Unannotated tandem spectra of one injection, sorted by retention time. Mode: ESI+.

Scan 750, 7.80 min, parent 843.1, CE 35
546.4:590 605.6:972 796.9:999

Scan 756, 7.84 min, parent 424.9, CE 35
231.2:74 269.3:92 271.3:135 281.4:106 285.0:156 337.9:228 380.2:246 383.8:210 385.0:129 394.8:138 403.0:165 407.1:999 409.0:249 413.2:200

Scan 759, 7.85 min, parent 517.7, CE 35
131.9:70 367.8:159 433.1:308 457.7:211 465.0:475 486.5:583 496.3:999 501.1:235 508.9:822

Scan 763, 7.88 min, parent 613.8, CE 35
250.5:284 290.5:218 330.6:999 349.7:166 415.2:165 455.5:268 475.0:356 590.1:213 596.5:675

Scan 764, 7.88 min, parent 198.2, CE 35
80.9:158 81.9:96 82.9:356 97.0:400 100.0:103 107.1:243 114.3:140 120.9:141 125.0:131 128.0:111 135.2:214 156.9:999 170.4:111 181.4:97

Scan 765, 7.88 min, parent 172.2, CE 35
131.0:999 154.1:225

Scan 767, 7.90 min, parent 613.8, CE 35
575.2:999 583.8:611

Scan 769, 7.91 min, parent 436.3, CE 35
144.6:84 261.0:99 365.5:50 391.1:999 427.2:222

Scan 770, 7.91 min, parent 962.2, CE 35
623.8:999

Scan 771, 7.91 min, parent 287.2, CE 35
187.3:418 222.8:192 224.8:308 269.0:999

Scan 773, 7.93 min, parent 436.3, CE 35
338.4:123 391.2:999 418.1:84

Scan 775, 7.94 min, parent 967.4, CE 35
690.8:999

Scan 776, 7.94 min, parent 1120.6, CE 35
554.0:734 673.2:999

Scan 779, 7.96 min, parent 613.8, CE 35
571.8:234 595.7:713 597.3:999

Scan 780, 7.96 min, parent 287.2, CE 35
174.8:131 195.2:104 199.4:168 210.3:197 227.3:106 259.6:444 269.2:999

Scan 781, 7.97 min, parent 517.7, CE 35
475.1:717 480.5:339 505.7:999

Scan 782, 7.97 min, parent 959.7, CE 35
261.9:999

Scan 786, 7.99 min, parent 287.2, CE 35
161.2:565 199.3:160 215.2:237 222.9:458 225.0:191 230.3:244 247.1:999 268.8:206

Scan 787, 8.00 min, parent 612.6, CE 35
566.2:990 583.1:999

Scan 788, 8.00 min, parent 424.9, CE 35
164.1:407 297.6:850 335.0:999

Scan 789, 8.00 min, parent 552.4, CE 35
516.2:999

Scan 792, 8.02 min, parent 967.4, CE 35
438.1:433 944.0:999 962.4:737

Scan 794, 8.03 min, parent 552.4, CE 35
345.5:999

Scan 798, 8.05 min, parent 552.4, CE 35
271.4:999 507.3:499 508.8:391 511.4:461

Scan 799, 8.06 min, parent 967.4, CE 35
688.2:999

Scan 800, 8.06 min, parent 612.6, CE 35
329.5:999 595.1:746

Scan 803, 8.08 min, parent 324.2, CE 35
268.2:999

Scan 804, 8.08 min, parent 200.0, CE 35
158.9:999 177.0:65

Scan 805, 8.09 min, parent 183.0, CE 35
141.9:999

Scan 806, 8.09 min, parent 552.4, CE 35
535.5:999

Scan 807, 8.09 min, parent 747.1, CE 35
728.6:999

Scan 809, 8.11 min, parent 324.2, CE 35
268.2:999

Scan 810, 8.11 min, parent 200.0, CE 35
78.9:45 85.7:98 94.9:82 122.0:107 149.0:41 158.9:999 176.9:63 182.0:95

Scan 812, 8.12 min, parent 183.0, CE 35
141.9:999

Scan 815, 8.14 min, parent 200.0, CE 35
110.2:55 158.9:999

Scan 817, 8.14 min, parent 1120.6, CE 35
560.7:400 784.6:999 878.2:340 950.1:311 990.1:466

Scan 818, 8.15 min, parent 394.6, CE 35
347.4:162 348.8:999 350.4:463 353.3:220 371.3:869 376.5:467

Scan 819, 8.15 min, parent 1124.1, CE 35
503.2:999

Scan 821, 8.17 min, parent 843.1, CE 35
768.6:999

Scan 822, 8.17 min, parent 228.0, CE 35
186.9:999

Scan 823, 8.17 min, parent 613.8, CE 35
358.6:312 544.1:999 577.3:745

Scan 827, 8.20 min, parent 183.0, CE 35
141.9:999

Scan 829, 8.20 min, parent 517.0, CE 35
249.8:590 499.2:999

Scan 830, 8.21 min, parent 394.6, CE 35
114.6:155 280.9:999 364.0:138 379.7:470

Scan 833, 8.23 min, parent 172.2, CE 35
130.9:999 151.1:230 154.2:143

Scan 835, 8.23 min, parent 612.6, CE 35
304.6:999

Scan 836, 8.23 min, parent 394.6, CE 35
367.6:999

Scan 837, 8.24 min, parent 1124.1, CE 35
934.1:999

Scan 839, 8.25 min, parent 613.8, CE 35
536.3:999

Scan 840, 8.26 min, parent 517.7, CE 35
373.7:981 464.4:486 480.5:999

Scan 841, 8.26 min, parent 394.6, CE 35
311.1:999 353.3:569 359.1:579

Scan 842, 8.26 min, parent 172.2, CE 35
89.0:123 125.7:99 130.8:999 154.0:180

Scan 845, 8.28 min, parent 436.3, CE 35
167.1:151 260.6:108 279.0:80 380.0:158 391.1:999 392.0:150 426.8:408 436.2:257

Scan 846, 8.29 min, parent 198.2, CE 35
68.9:295 79.0:393 81.1:451 82.9:683 86.0:275 93.1:203 97.1:466 105.1:194 106.7:209 110.9:270 114.0:420 121.0:891 128.0:192 156.8:999

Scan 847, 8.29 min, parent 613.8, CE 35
596.2:999

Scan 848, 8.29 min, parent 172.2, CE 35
116.0:40 130.1:70 130.8:999 154.3:72

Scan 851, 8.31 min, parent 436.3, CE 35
391.1:999

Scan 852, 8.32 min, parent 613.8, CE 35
519.5:999

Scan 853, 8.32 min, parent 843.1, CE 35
803.1:999 812.8:400

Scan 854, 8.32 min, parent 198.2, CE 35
81.2:180 83.0:999 93.0:266 95.0:419 97.0:182 100.1:233 107.2:186 110.0:204 111.0:162 121.1:284 125.1:224 156.9:563 170.3:351 180.1:144

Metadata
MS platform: LTQ-FT (Thermo Fisher Scientific)
This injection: blank or medium control
Dataset: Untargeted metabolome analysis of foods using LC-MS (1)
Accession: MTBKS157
